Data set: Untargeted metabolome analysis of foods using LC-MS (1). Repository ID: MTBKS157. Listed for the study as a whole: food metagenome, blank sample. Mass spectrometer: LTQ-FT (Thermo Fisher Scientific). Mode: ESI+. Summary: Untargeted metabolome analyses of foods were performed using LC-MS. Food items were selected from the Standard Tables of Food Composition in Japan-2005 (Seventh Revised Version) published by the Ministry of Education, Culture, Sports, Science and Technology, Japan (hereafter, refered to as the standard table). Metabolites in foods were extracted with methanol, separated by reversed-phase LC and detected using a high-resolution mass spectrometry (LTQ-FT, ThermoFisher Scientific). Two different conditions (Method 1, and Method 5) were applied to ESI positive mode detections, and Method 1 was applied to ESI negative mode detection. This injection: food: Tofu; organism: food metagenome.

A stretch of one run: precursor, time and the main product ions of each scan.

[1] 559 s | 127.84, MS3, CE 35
TOP [70-100%]: 109.882.

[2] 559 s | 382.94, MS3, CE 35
TOP [70-100%]: 337.014. HIGH [30-70%]: 354.818. LOW [0-10%]: 372.621.

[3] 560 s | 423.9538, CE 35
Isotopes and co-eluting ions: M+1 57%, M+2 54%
TOP [70-100%]: 382.900. LOW [0-10%]: 399.962, 400.715.

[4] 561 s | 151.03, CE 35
TOP [70-100%]: 109.861. LOW [0-10%]: 127.869, 130.385.

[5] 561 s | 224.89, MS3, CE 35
TOP [70-100%]: 183.907. MID [10-30%]: 182.923, 201.816.

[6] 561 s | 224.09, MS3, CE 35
TOP [70-100%]: 182.964. MID [10-30%]: 200.770.

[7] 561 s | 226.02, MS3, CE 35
TOP [70-100%]: 184.901. MID [10-30%]: 202.946. LOW [0-10%]: 184.087.

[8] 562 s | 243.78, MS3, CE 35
TOP [70-100%]: 225.961.

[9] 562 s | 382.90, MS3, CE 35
TOP [70-100%]: 336.943. HIGH [30-70%]: 354.844. LOW [0-10%]: 372.709.

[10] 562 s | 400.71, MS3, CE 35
TOP [70-100%]: 357.221.

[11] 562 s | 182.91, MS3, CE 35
TOP [70-100%]: 139.018. HIGH [30-70%]: 154.862. MID [10-30%]: 172.973.

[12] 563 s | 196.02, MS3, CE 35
TOP [70-100%]: 151.885, 167.920. LOW [0-10%]: 126.938, 150.104.

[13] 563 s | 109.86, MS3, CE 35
TOP [70-100%]: 65.788. HIGH [30-70%]: 81.940. LOW [0-10%]: 69.031.

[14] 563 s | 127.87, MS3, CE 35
TOP [70-100%]: 109.943.

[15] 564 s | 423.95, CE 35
TOP [70-100%]: 382.959.

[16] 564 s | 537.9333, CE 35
TOP [70-100%]: 491.992. HIGH [30-70%]: 509.893. MID [10-30%]: 491.115, 493.034, 496.902, 510.934. LOW [0-10%]: 424.174, 424.944, 480.931, 520.151.

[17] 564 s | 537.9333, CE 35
TOP [70-100%]: 494.050. MID [10-30%]: 493.045, 494.977, 511.866. LOW [0-10%]: 425.059, 425.908, 426.913, 442.524, 498.896, 510.987, 512.820, 519.147.

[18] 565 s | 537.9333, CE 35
TOP [70-100%]: 492.990. HIGH [30-70%]: 510.957. LOW [0-10%]: 443.883, 481.861, 494.006, 496.914, 497.985, 509.228.

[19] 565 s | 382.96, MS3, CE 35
TOP [70-100%]: 337.007. HIGH [30-70%]: 354.856. LOW [0-10%]: 372.514.

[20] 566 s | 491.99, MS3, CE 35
TOP [70-100%]: 418.039. MID [10-30%]: 378.067, 418.992, 463.975. LOW [0-10%]: 377.117, 395.101, 395.963, 436.172, 437.123, 453.993, 455.036, 464.823, 481.744.

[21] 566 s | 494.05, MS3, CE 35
TOP [70-100%]: 419.976. HIGH [30-70%]: 438.009. MID [10-30%]: 379.005, 421.037, 465.937. LOW [0-10%]: 380.086, 380.973, 436.947, 448.141, 456.021, 467.901, 484.109.

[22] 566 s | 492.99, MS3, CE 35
TOP [70-100%]: 419.005. MID [10-30%]: 420.036, 437.049, 465.082. LOW [0-10%]: 376.802, 378.283, 379.059, 396.844, 454.827, 482.919, 484.040.

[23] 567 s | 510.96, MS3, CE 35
TOP [70-100%]: 492.961. MID [10-30%]: 490.154.

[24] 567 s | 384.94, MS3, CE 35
TOP [70-100%]: 339.048. HIGH [30-70%]: 356.838. LOW [0-10%]: 338.448, 374.546.

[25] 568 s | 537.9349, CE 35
TOP [70-100%]: 494.084. HIGH [30-70%]: 493.403, 511.848. MID [10-30%]: 424.975, 495.055. LOW [0-10%]: 423.878, 425.985, 498.781, 512.880, 516.655, 522.167, 530.122.

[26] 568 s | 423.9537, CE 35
TOP [70-100%]: 384.909. MID [10-30%]: 402.658. LOW [0-10%]: 401.921.

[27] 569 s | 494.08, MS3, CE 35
TOP [70-100%]: 419.991. HIGH [30-70%]: 437.981. MID [10-30%]: 380.028, 420.948, 466.049. LOW [0-10%]: 305.895, 378.150, 438.850, 448.051, 450.879, 456.193, 466.974.

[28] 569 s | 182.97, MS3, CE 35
TOP [70-100%]: 138.912. LOW [0-10%]: 154.881.

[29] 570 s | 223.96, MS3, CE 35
TOP [70-100%]: 182.912. HIGH [30-70%]: 200.800.

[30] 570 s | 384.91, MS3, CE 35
TOP [70-100%]: 339.039. HIGH [30-70%]: 356.917. LOW [0-10%]: 374.703.

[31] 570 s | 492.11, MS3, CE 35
TOP [70-100%]: 417.948. MID [10-30%]: 419.090, 436.060. LOW [0-10%]: 378.224, 436.882, 453.741, 464.131, 464.995, 482.221.

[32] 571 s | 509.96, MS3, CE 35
TOP [70-100%]: 492.052. HIGH [30-70%]: 481.833. LOW [0-10%]: 467.030, 500.276.

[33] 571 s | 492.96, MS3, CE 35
TOP [70-100%]: 418.999. MID [10-30%]: 436.826, 465.021. LOW [0-10%]: 305.081, 378.256, 378.937, 379.937, 391.140, 396.203, 397.168, 420.118, 438.107, 455.119, 483.082.

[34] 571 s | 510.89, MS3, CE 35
TOP [70-100%]: 493.046. LOW [0-10%]: 168.871, 456.765, 484.053.

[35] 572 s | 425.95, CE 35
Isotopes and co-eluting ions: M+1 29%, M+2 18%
TOP [70-100%]: 384.932. MID [10-30%]: 402.436. LOW [0-10%]: 383.869.

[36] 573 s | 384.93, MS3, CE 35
TOP [70-100%]: 339.067. HIGH [30-70%]: 356.815. LOW [0-10%]: 374.564.

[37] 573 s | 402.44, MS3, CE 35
TOP [70-100%]: 109.925, 381.981, 393.659.

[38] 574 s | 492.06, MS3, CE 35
TOP [70-100%]: 417.920. MID [10-30%]: 418.962, 464.059, 474.229. LOW [0-10%]: 378.229, 436.076, 482.218.

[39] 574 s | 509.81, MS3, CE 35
TOP [70-100%]: 491.962. MID [10-30%]: 482.204. LOW [0-10%]: 436.847.

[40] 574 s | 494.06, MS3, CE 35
TOP [70-100%]: 419.865. HIGH [30-70%]: 437.930. MID [10-30%]: 421.026, 466.058. LOW [0-10%]: 305.963, 378.033, 379.985, 438.921, 455.896, 466.989, 483.854.
